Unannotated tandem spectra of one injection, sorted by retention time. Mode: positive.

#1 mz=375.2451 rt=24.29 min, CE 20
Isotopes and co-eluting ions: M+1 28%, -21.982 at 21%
Peak m/z:
42.921 57.070 124.977 193.988 217.126 241.880 312.296 318.832 338.086 375.243
abundance:
2 12 2 2 2 2 6 2 4 100

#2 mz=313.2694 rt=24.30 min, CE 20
Peak m/z:
61.004 78.066 97.101 99.971 185.879 207.943
abundance:
17 100 92 17 17 17

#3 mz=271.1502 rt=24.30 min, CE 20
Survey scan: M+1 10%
Peak m/z:
41.009 53.938 156.954 178.919 185.986 191.938 210.968
abundance:
14 38 44 29 14 100 51

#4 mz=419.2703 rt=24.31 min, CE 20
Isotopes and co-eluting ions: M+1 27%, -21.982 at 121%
Peak m/z:
69.894 71.959 324.876 351.781 419.274
abundance:
12 12 47 12 100

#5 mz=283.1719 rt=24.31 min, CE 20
Peak m/z:
40.882 41.038 44.207 45.033 46.036 55.054 57.069 67.053 69.071 184.963
abundance:
4 32 4 100 21 38 46 20 34 15

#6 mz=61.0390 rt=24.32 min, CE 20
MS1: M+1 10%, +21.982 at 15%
Peak m/z:
40.423
abundance:
100

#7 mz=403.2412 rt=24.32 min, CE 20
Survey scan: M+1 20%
Peak m/z:
174.093 200.820 209.865 210.843 234.952 254.864 283.832 301.893 313.895 403.243
abundance:
11 11 57 45 11 11 24 11 11 100

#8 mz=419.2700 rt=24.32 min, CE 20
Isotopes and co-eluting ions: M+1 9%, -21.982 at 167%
Peak m/z:
41.037 51.927 106.008 126.939 158.175 189.999 192.832 193.009 380.855 419.269
abundance:
76 20 20 20 20 20 20 20 67 100

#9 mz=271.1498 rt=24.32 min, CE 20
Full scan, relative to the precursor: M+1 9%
Peak m/z:
43.055 44.013 51.939 56.016 58.964 87.967 113.975 132.966 163.965 176.928
abundance:
100 55 52 14 14 83 53 52 36 45

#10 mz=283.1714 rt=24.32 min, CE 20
Peak m/z:
43.054 45.032 55.017 62.060 89.056 118.963 131.981 161.979 180.911 192.976
abundance:
19 100 29 40 31 30 18 22 17 9

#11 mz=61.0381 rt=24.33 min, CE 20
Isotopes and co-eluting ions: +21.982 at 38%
Peak m/z:
47.982
abundance:
100

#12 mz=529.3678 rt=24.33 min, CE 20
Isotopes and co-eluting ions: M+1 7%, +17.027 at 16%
Peak m/z:
45.033 83.020 97.074 105.131 249.835 253.137 291.226 332.804 359.199 408.752
abundance:
100 45 11 12 54 62 63 50 24 42

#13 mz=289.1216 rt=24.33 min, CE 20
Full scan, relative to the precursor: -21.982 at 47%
Peak m/z:
115.954 147.990 165.990 183.031 227.759 229.118 230.091 281.200 283.733
abundance:
94 100 17 17 17 68 32 17 17

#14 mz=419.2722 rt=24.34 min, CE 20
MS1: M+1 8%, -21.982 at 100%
Peak m/z:
83.951 139.059 161.977 201.936 225.884 281.809 285.999 293.136 419.269
abundance:
12 12 12 12 12 12 12 65 100

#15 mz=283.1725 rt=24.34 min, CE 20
Peak m/z:
43.053 43.876 45.034 57.070 58.188 69.069 73.027 130.935 178.999 265.824
abundance:
39 45 100 36 8 58 36 14 29 15

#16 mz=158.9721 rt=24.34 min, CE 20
Peak m/z:
55.936 56.942 66.039 69.087 119.099 128.089
abundance:
44 100 12 12 12 12

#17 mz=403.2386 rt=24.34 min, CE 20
Peak m/z:
56.941 114.994 145.917 212.776 214.080 231.830 241.282 279.721 293.783 403.240
abundance:
100 26 26 26 26 94 26 26 26 74

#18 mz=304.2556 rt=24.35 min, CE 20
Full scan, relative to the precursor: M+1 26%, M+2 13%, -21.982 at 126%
Peak m/z:
47.009 69.071 113.978 135.078 189.116 195.040 198.801 220.918 230.213 242.056
abundance:
20 89 20 30 20 20 20 39 20 100

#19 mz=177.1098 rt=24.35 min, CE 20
Peak m/z:
56.965 72.936 132.901 133.880
abundance:
100 32 20 11

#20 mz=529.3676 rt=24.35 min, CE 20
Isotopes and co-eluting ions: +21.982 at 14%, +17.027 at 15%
Peak m/z:
57.068 121.064 121.072 159.994 166.091 292.233 315.175 335.852 393.806 470.863
abundance:
100 91 57 74 94 75 47 49 66 34

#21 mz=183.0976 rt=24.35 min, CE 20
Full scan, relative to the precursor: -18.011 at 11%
Peak m/z:
55.933 63.729 83.078 112.753 130.707 134.292 139.634 155.908
abundance:
100 24 24 24 24 24 24 24

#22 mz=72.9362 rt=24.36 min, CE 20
Peak m/z:
55.931 55.938 67.642 69.716 72.937
abundance:
70 100 16 16 80

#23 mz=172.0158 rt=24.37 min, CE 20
Peak m/z:
68.184 72.049 75.875 95.572 117.662 156.727
abundance:
50 100 50 50 50 50

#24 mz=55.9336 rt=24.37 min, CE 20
Peak m/z:
55.935 55.956
abundance:
100 62

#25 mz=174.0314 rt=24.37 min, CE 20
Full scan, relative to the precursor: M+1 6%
Peak m/z:
40.230 48.567 51.856 56.941 65.539 100.439 108.531 115.062 130.444 138.440
abundance:
20 20 20 100 20 20 20 20 20 20

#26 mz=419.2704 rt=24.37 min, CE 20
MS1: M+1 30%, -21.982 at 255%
Peak m/z:
41.039 140.929 140.948 202.854 231.876 282.889 337.115 341.298 360.214 419.273
abundance:
100 15 15 62 15 15 15 62 54 80

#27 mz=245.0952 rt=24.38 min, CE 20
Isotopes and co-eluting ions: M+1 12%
Peak m/z:
40.904 41.038 53.003 69.955 150.932 163.935 178.060 237.060 245.098
abundance:
16 100 56 16 67 16 16 16 38

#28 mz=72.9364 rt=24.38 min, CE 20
Peak m/z:
41.285 44.979 52.754 55.934 66.972 70.756
abundance:
10 47 10 100 10 10

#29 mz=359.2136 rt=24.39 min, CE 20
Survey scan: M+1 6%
Peak m/z:
44.062 61.039 107.007 158.179 175.975 188.891 190.970 228.934 262.156 322.928
abundance:
18 43 18 18 18 18 18 59 100 59

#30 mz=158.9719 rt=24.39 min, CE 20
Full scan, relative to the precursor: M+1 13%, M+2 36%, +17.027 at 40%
Peak m/z:
54.618 56.941 58.184 58.511 96.722 99.797 110.614 132.437
abundance:
12 100 12 12 12 12 12 12

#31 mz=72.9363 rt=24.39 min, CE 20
Peak m/z:
41.558 48.357 55.934 70.114
abundance:
32 32 100 32

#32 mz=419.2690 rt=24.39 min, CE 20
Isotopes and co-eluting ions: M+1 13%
Peak m/z:
61.038 133.100 137.975 151.812 161.801 171.003 177.809 215.190 357.931 419.272
abundance:
47 19 7 7 7 7 7 7 26 100

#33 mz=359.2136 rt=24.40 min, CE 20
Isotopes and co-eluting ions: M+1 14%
Peak m/z:
41.040 61.038 180.059 205.893 246.048 250.805 276.901 281.912 341.229 359.214
abundance:
86 100 67 58 80 45 38 50 81 75

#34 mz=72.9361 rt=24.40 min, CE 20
Peak m/z:
42.888 57.201 58.031 58.916
abundance:
100 100 100 100

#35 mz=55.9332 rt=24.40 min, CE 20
Peak m/z:
40.751 55.934
abundance:
12 100

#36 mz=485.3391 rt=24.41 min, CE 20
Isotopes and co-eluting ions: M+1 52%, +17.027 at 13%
Peak m/z:
45.032 46.037 55.938 133.086 165.090 291.230 359.198 367.804 370.213 485.340
abundance:
100 59 50 56 45 41 59 56 47 45

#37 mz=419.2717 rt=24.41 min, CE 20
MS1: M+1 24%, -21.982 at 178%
Peak m/z:
153.922 215.794 217.861 222.776 225.832 262.111 267.209 349.118 357.309 419.273
abundance:
24 24 84 24 24 24 24 24 24 100

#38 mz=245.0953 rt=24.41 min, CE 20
Peak m/z:
130.893 204.178 211.220 213.878 236.900 245.094
abundance:
41 41 41 41 41 100

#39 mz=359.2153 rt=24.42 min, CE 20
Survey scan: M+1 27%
Peak m/z:
43.054 88.070 109.097 112.914 119.913 165.838 203.937 215.864 242.054 315.212
abundance:
88 19 69 19 19 50 100 48 62 35

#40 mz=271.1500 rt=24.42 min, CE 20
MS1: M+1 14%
Peak m/z:
55.934 71.085 81.086 88.091 117.925 151.808 177.859 192.996 254.247 255.245
abundance:
22 100 11 11 11 11 11 77 16 45

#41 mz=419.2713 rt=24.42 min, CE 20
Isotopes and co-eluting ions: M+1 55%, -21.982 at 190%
Peak m/z:
104.952 121.028 167.917 170.972 177.026 190.918 257.908 271.155 307.887 419.269
abundance:
12 12 42 12 12 12 49 12 12 100

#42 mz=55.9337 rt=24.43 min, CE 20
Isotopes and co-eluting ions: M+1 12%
Peak m/z:
43.319 55.934
abundance:
12 100

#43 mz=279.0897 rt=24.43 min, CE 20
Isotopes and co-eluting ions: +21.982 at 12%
Peak m/z:
43.055 54.049 55.937 61.036 71.953 83.021 149.023 156.889 158.972 202.998
abundance:
57 53 59 100 47 56 57 53 77 62

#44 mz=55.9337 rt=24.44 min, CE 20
Peak m/z:
40.955 55.933
abundance:
10 100

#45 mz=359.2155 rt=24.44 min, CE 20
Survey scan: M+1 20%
Peak m/z:
41.039 55.044 58.916 113.861 127.127 150.912 180.902 190.895 204.004 359.219
abundance:
68 12 12 12 12 45 38 51 50 100

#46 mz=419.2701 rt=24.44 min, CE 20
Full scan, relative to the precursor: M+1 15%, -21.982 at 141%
Peak m/z:
59.999 78.878 116.023 145.028 236.201 238.895 268.212 285.834 361.161 419.272
abundance:
5 5 22 29 5 5 5 5 19 100

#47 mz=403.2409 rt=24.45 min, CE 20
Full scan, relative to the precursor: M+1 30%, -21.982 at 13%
Peak m/z:
137.108 162.954 208.011 214.025 220.904 292.099 366.838 391.805 403.239
abundance:
7 7 24 7 7 7 7 12 100

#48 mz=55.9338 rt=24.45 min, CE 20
Peak m/z:
48.821 51.096 55.931
abundance:
28 28 100

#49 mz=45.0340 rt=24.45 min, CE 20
Peak m/z:
44.013
abundance:
100

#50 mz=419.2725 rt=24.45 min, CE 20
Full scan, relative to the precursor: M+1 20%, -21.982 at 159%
Peak m/z:
43.054 75.974 118.031 151.816 171.977 206.841 208.034 277.187 359.221 419.275
abundance:
100 14 14 14 45 14 14 14 25 64

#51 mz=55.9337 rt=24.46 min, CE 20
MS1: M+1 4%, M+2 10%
Peak m/z:
55.933
abundance:
100

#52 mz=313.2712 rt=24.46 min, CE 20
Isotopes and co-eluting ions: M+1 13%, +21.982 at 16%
Peak m/z:
52.917 57.068 76.960 136.950 149.926 164.152 198.992 200.202 221.028 237.146
abundance:
15 100 15 15 63 15 35 15 65 88

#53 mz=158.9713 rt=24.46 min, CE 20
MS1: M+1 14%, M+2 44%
Peak m/z:
55.933 56.942 59.024 70.959 72.936 73.041
abundance:
15 100 13 27 43 7

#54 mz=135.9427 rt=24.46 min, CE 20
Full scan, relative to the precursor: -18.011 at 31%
Peak m/z:
43.055 53.001 55.932 68.038
abundance:
28 100 75 28

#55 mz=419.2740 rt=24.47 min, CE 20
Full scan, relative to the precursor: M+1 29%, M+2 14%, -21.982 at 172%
Peak m/z:
159.939 183.159 375.266 388.064 404.476 419.274
abundance:
7 7 7 7 7 100

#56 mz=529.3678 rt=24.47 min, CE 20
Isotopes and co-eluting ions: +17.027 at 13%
Peak m/z:
44.059 45.032 131.169 156.035 230.001 311.091 316.747 356.895 425.781 433.834
abundance:
11 100 11 11 11 67 42 22 51 35

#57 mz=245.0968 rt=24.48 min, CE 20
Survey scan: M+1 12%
Peak m/z:
51.915 62.027 110.095 124.048 127.975 132.955 171.085 186.903 237.876 245.096
abundance:
17 17 100 17 17 42 94 77 94 65

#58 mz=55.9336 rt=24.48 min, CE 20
Peak m/z:
47.666 53.430 54.050 55.934
abundance:
7 7 7 100

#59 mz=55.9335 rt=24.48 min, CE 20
Peak m/z:
49.884
abundance:
100

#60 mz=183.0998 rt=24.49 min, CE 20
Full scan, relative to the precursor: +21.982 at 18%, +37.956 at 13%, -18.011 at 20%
Peak m/z:
40.271 53.359 74.683 165.472 170.594 177.138 179.961
abundance:
35 100 35 35 35 35 35

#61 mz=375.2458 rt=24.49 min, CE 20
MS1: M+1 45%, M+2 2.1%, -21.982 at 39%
Peak m/z:
147.013 164.104 174.139 174.787 209.032 265.014 284.266 312.296 315.013 375.246
abundance:
3 3 3 3 3 10 5 12 12 100

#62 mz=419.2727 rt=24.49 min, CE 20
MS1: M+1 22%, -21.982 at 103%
Peak m/z:
45.013 69.069 149.955 199.106 297.811 359.214 360.220 416.276 419.272
abundance:
14 67 14 70 73 58 33 14 100

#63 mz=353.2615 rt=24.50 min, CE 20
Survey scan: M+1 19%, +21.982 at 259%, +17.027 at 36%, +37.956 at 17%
Peak m/z:
53.037 54.978 57.069 88.990 91.920 166.992 236.141 254.891 295.078 307.965
abundance:
67 22 100 22 22 22 22 85 22 98

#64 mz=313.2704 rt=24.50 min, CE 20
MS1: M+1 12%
Peak m/z:
41.039 81.062 89.055 174.139 216.904 252.296
abundance:
100 17 78 17 17 17

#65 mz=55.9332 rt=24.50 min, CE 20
Peak m/z:
46.873 47.903 53.338 55.932
abundance:
100 100 100 100

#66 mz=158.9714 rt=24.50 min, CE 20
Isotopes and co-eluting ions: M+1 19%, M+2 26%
Peak m/z:
55.933 56.941 56.964 61.031 71.885 102.885
abundance:
39 100 38 10 10 10

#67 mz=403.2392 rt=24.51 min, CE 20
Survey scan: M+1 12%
Peak m/z:
55.935 56.039 82.883 104.857 206.062 206.979 312.296 317.887 320.943 403.242
abundance:
72 13 13 13 56 13 51 68 93 100

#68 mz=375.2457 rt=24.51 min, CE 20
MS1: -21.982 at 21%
Peak m/z:
194.953 195.818 200.985 211.933 219.016 224.149 229.158 240.977 261.218 375.247
abundance:
2 6 2 11 11 2 2 11 13 100

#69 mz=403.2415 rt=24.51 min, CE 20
Peak m/z:
67.974 141.023 149.951 303.315 345.034 371.016 372.664 376.808 385.242 403.245
abundance:
24 24 24 24 24 24 24 24 100 70

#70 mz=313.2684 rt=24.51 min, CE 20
Peak m/z:
73.935 135.948 147.952 172.022 211.848 221.921 291.068
abundance:
28 25 97 25 72 100 25

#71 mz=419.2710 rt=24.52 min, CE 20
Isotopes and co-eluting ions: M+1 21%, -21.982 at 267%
Peak m/z:
50.015 55.072 114.133 189.047 262.022 276.857 339.877 367.127
abundance:
21 21 21 21 71 100 83 21

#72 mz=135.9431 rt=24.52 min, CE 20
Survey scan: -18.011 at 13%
Peak m/z:
63.049 72.979 73.366 75.380 79.265 82.326 115.761 122.613 133.621
abundance:
100 100 100 100 100 100 100 100 100

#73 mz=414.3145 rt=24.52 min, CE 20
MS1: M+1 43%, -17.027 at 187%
Peak m/z:
43.917 55.054 78.894 98.093 102.045 158.949 268.902 271.147 292.913 362.842
abundance:
15 80 15 15 78 78 100 98 64 42

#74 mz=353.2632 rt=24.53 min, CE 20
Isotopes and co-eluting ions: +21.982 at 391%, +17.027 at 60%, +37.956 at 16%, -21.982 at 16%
Peak m/z:
55.932 71.083 165.088 166.093 196.836 222.959 245.886 251.926 267.806 323.219
abundance:
100 39 58 54 12 12 12 31 12 64

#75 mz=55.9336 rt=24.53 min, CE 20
Peak m/z:
47.426 53.002 55.933
abundance:
23 23 100

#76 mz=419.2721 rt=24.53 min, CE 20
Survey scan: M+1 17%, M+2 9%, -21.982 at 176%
Peak m/z:
198.905 243.001 305.976 349.251
abundance:
100 100 100 100

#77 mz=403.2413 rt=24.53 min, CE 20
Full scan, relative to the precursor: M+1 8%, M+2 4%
Peak m/z:
97.110 142.175 162.101 245.891 367.151 381.049 386.653 399.315 403.238
abundance:
15 15 39 15 15 54 15 15 100

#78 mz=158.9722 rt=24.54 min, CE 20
Peak m/z:
46.598 55.932 56.415 56.941 72.526 99.446 144.474 154.422
abundance:
15 93 15 100 15 15 15 15

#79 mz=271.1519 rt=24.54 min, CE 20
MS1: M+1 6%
Peak m/z:
42.034 47.002 115.872 201.186
abundance:
100 18 18 18

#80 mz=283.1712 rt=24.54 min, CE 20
Peak m/z:
44.013 45.033 46.064 55.017 57.070 61.038 69.033 96.089 162.922 169.186
abundance:
24 100 25 29 16 27 23 27 26 6

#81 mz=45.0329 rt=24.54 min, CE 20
Peak m/z:
40.231 42.715
abundance:
100 100

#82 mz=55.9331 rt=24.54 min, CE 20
Peak m/z:
41.493 55.933
abundance:
47 100

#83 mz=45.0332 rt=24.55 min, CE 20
Peak m/z:
40.030 41.196 42.405
abundance:
100 100 100

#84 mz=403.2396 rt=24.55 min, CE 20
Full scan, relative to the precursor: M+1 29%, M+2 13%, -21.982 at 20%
Peak m/z:
62.959 65.038 69.936 130.911 168.082 174.999 276.063 283.257 339.880 403.238
abundance:
11 24 11 11 11 45 28 51 37 100

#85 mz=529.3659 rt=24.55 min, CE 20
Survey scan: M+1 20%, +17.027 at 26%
Peak m/z:
118.910 133.085 174.974 191.892 197.123 199.937 228.266 255.738 271.144 290.747
abundance:
13 100 13 13 13 13 13 13 76 13

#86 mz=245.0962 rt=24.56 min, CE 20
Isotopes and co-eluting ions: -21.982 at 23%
Peak m/z:
209.872 245.098
abundance:
86 100

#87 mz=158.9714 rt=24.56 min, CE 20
Peak m/z:
43.018 55.933 56.941 95.898
abundance:
77 37 100 10

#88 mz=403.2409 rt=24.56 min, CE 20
Peak m/z:
105.853 227.071 265.920 270.880 358.053 377.046 403.239
abundance:
10 43 27 37 10 10 100

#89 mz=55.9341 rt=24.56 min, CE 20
Peak m/z:
40.848 55.934
abundance:
16 100

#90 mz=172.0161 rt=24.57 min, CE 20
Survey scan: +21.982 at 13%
Peak m/z:
41.771 51.312 66.517 114.197 129.516 139.370
abundance:
100 100 100 100 100 100

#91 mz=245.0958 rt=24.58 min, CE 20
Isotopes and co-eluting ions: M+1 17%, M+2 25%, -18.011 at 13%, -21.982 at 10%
Peak m/z:
40.367 45.328 57.069 57.420 58.146 61.042 77.178 93.521 126.331 174.670
abundance:
20 20 80 20 20 100 20 22 20 20

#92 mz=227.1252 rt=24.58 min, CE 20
Peak m/z:
45.033 45.039 55.934 65.038 91.920 106.125 131.109 186.016 187.006
abundance:
65 100 36 21 11 11 11 11 54

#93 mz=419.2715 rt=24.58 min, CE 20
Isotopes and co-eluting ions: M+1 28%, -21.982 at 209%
Peak m/z:
50.052 58.002 185.858 223.930 271.007 280.897 329.183 359.905 401.269 419.269
abundance:
18 18 44 72 54 44 44 76 58 100

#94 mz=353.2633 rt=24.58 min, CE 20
Peak m/z:
43.055 62.084 83.078 91.896 157.882 205.057 227.126 238.281 268.982 290.061
abundance:
73 16 16 16 62 16 100 16 16 16

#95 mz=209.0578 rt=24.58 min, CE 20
Peak m/z:
70.065 70.922 81.919 91.953 159.208 184.939
abundance:
100 13 13 13 13 62

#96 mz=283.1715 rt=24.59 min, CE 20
Peak m/z:
40.961 42.710 43.054 44.013 45.032 56.060 57.069 71.084 73.026 120.943
abundance:
14 14 22 18 100 13 27 14 32 15

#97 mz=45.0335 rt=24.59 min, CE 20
Peak m/z:
41.374
abundance:
100

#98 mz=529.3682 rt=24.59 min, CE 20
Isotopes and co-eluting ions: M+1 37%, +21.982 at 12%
Peak m/z:
45.032 57.075 213.983 241.873 247.206 273.214 292.225 304.915 316.174 316.225
abundance:
83 21 21 52 93 81 74 57 69 100

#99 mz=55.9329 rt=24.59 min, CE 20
Peak m/z:
41.889 53.444
abundance:
100 100

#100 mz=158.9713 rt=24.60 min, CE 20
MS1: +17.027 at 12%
Peak m/z:
45.989 51.153 56.944 57.696 64.432 66.931 71.533 72.269 93.263 114.361
abundance:
23 23 100 23 23 23 23 23 23 23

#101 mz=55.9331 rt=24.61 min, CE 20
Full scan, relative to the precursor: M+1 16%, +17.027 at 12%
Peak m/z:
42.364 55.933
abundance:
7 100

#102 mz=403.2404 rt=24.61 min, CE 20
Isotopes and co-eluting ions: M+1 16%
Peak m/z:
61.039 121.114 123.078 128.032 187.853 209.139 215.930 221.039 248.203 403.241
abundance:
52 10 10 10 40 10 51 10 10 100

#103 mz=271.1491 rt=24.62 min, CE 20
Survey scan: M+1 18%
Peak m/z:
45.001 47.924 57.070 83.067 143.055 149.927 160.986 181.099 182.906 195.118
abundance:
16 15 100 15 35 16 45 42 66 69

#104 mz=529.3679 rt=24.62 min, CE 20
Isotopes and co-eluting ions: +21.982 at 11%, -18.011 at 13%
Peak m/z:
45.033 78.946 119.048 186.205 251.844 290.297 333.998 381.746 397.467 494.835
abundance:
41 17 93 17 19 17 85 100 61 43

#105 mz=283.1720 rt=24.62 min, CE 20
Peak m/z:
41.037 43.018 45.032 45.404 48.145 55.053 57.072 69.069 89.060 167.142
abundance:
64 47 100 7 7 16 41 29 37 31

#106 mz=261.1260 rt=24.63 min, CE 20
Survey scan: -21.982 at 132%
Peak m/z:
55.054 56.966 163.810 181.178 261.128
abundance:
39 35 8 8 100

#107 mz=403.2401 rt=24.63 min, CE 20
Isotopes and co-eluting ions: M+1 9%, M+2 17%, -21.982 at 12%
Peak m/z:
79.990 178.131 211.816 237.295 237.907 269.042 272.850 311.099 385.277 403.242
abundance:
9 9 40 9 9 9 9 37 39 100

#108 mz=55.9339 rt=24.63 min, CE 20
Peak m/z:
41.840 49.495 51.333 55.934
abundance:
7 7 7 100

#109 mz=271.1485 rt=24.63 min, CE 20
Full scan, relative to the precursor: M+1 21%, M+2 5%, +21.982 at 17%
Peak m/z:
83.085 100.074 122.961 124.104 133.085 166.954 196.871 212.230 214.789 254.247
abundance:
78 70 22 11 39 50 33 52 89 100

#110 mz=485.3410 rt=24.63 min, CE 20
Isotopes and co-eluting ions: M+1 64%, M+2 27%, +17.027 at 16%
Peak m/z:
43.057 45.033 121.064 174.978 209.113 271.146 291.226 360.827 363.824 397.289
abundance:
20 100 13 13 22 11 11 17 10 12

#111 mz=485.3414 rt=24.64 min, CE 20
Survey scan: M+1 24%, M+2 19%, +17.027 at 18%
Peak m/z:
45.033 45.047 133.084 138.057 209.112 219.872 262.017 366.907 387.960 441.311
abundance:
71 33 82 56 67 14 58 31 26 100

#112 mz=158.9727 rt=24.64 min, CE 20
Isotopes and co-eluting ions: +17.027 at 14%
Peak m/z:
43.201 44.452 47.287 56.942 79.317 79.754 98.559 109.769 115.358 130.190
abundance:
30 30 30 100 30 30 30 30 30 30

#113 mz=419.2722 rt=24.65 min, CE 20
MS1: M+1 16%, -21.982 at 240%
Peak m/z:
325.972 330.865 341.903 359.362 379.461 419.273
abundance:
6 25 22 6 6 100

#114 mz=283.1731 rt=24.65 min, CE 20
Peak m/z:
41.040 43.017 43.056 45.034 55.054 56.057 67.054 73.028 157.156 261.115
abundance:
32 31 48 100 23 55 30 29 30 27

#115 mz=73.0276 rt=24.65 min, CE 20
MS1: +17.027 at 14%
Peak m/z:
55.724 55.934 68.214
abundance:
14 100 14

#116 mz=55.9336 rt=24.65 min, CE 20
Peak m/z:
45.077
abundance:
100

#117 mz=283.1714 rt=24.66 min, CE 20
Peak m/z:
43.054 45.034 46.036 46.067 57.070 61.039 62.981 109.101 151.996 172.952
abundance:
23 100 34 29 27 36 35 33 24 20

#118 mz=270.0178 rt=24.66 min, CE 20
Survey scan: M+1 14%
Peak m/z:
45.035 55.934 78.101 130.998 162.205 163.039 198.064 220.941
abundance:
98 100 20 78 20 20 20 96

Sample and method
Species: Homo sapiens
Mass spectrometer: Bruker TIMS tof MS
Material: urine
Extract: FASP filtrate
This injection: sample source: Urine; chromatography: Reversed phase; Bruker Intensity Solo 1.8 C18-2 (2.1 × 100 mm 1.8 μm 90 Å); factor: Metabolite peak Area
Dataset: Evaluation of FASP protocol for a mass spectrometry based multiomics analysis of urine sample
